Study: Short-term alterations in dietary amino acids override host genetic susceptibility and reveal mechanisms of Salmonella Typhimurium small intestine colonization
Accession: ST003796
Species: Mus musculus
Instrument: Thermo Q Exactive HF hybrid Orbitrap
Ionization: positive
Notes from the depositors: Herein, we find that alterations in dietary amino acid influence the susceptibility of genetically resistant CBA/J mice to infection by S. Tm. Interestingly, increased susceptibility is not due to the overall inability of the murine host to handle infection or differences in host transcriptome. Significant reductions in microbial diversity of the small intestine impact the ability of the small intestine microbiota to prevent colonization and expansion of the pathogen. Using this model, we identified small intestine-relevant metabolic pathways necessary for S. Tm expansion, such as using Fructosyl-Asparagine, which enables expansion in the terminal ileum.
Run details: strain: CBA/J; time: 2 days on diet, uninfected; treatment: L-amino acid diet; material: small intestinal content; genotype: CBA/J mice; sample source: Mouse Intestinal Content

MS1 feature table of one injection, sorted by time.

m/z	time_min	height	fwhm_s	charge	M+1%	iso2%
332.1372	10.47	4.4e5	4	-	-	-
333.1324	10.48	5.2e5	15	-	-	-
202.9972	10.49	3.3e6	2	-	-	-
112.0061	10.50	3.6e6	2	-	-	-
244.0238	10.50	4.1e5	6	1	15	-
202.9972	10.51	3.4e6	4	1	5	13
316.9775	10.51	9.9e5	6	1	27	28
460.7469	10.51	5.6e5	6	-	-	-
539.7856	10.51	5.3e5	6	-	-	-
203.9981	10.51	4.3e5	5	-	-	-
221.0078	10.52	5.1e5	5	-	-	-
429.1024	10.52	5.6e5	9	1	22	18
169.0459	10.53	2.7e6	3	-	-	-
332.1372	10.53	4.1e5	6	-	-	-
321.1769	10.53	4.0e5	6	1	18	-
252.1631	10.54	9.3e5	6	-	-	-
111.0099	10.55	2.2e6	2	-	-	-
616.3181	10.55	7.5e5	4	2	68	-
310.1632	10.55	5.5e5	3	-	-	-
311.1768	10.55	4.9e5	3	2	38	-
152.0368	10.56	2.6e6	3	-	-	-
465.2667	10.56	4.4e5	4	1	20	-
348.1877	10.58	5.0e5	5	-	-	-
309.1545	10.58	8.8e5	4	-	-	-
446.2245	10.58	4.6e5	5	-	-	-
309.1515	10.59	4.3e5	4	-	-	-
309.1759	10.60	9.8e5	8	1	11	-
498.2405	10.61	6.8e5	5	1	21	9
291.1550	10.62	2.6e6	9	-	-	-
77.2905	10.62	1.0e6	6	-	-	-
434.2245	10.62	9.6e5	7	-	-	-
118.0862	10.62	8.7e5	6	1	9	-
217.6160	10.62	6.8e5	5	-	-	-
246.1336	10.62	5.1e5	14	-	-	-
218.1863	10.62	3.8e5	2	-	-	-
146.1652	10.63	6.8e5	5	-	-	-
273.1445	10.64	1.8e6	9	-	-	-
310.1632	10.64	1.2e6	8	-	-	-
572.3767	10.64	5.1e5	10	1	37	-
331.1474	10.65	1.4e6	7	-	-	-
77.2899	10.65	1.1e6	9	-	-	-
365.2094	10.65	4.4e5	5	2	40	-
617.3239	10.65	9.0e5	5	1	26	-
293.1356	10.66	1.1e6	7	1	18	-
146.1652	10.66	1.0e6	2	-	-	-
74.0964	10.67	3.3e6	29	-	-	-
479.2900	10.67	2.9e6	5	2	51	-
309.1764	10.68	9.0e5	4	-	-	-
584.8015	10.69	1.7e6	5	2	58	-
146.1653	10.69	1.1e6	1	-	-	-
218.1864	10.69	7.3e5	11	-	-	-
422.2245	10.69	5.2e5	6	-	-	-
450.2083	10.71	6.6e5	5	1	26	-
156.5927	10.71	1.6e6	2	-	-	-
516.3255	10.72	1.3e6	6	-	-	-
118.0862	10.72	8.2e5	4	-	-	-
214.6401	10.72	4.9e5	8	-	-	-
286.6920	10.73	6.7e5	6	2	27	-
258.6664	10.73	1.1e6	7	2	24	-
623.8416	10.74	4.0e5	5	2	38	-
432.2240	10.75	4.3e5	5	2	46	-
250.1587	10.76	4.9e5	9	2	28	-
325.1605	10.76	4.9e5	8	1	17	-
338.1749	10.76	1.5e6	20	-	-	-
380.2027	10.77	4.2e5	12	1	20	-
74.0964	10.78	3.2e6	4	-	-	-
381.2244	10.78	1.6e6	6	-	-	-
504.1923	10.78	3.9e5	7	-	-	-
259.1584	10.80	1.1e6	5	1	6	-
400.2667	10.80	7.1e5	6	1	20	-
328.1390	10.80	4.3e5	10	1	18	-
175.1191	10.81	4.8e5	22	1	8	-
85.0289	10.81	3.8e5	9	-	-	-
465.2745	10.82	2.0e6	5	2	48	-
278.1235	10.82	7.7e5	10	1	14	-
112.1120	10.82	4.5e5	2	-	-	-
689.2109	10.83	1.1e6	12	1	32	-
1008.3610	10.83	9.1e5	6	1	38	16
649.2184	10.83	6.7e5	6	1	31	8
325.1128	10.83	6.5e5	7	1	13	-
487.1657	10.83	5.2e5	7	1	22	-
125.9863	10.83	4.8e5	16	-	-	-
76.0267	10.83	4.7e5	8	-	-	-
480.1824	10.85	2.0e6	9	1	18	4
439.2116	10.85	3.9e5	17	-	-	-
129.1386	10.85	2.6e6	2	-	-	-
129.1386	10.87	3.2e6	1	-	-	-
493.2930	10.89	2.0e6	6	2	53	-
438.2082	10.89	1.8e6	17	-	-	-
129.1386	10.90	3.3e6	4	1	8	-
74.0964	10.90	2.9e6	1	-	-	-
486.2852	10.90	3.0e6	6	2	49	-
72.0808	10.90	5.3e5	15	-	-	-
112.1120	10.91	1.3e6	15	1	8	-
372.2604	10.92	1.7e6	8	1	20	-
414.7140	10.92	1.9e6	6	2	39	-
355.2086	10.93	1.2e6	7	-	-	-
392.7372	10.94	3.8e5	7	1	11	-
613.3434	10.94	3.8e5	5	2	74	-
429.2819	10.94	4.3e5	6	1	24	-
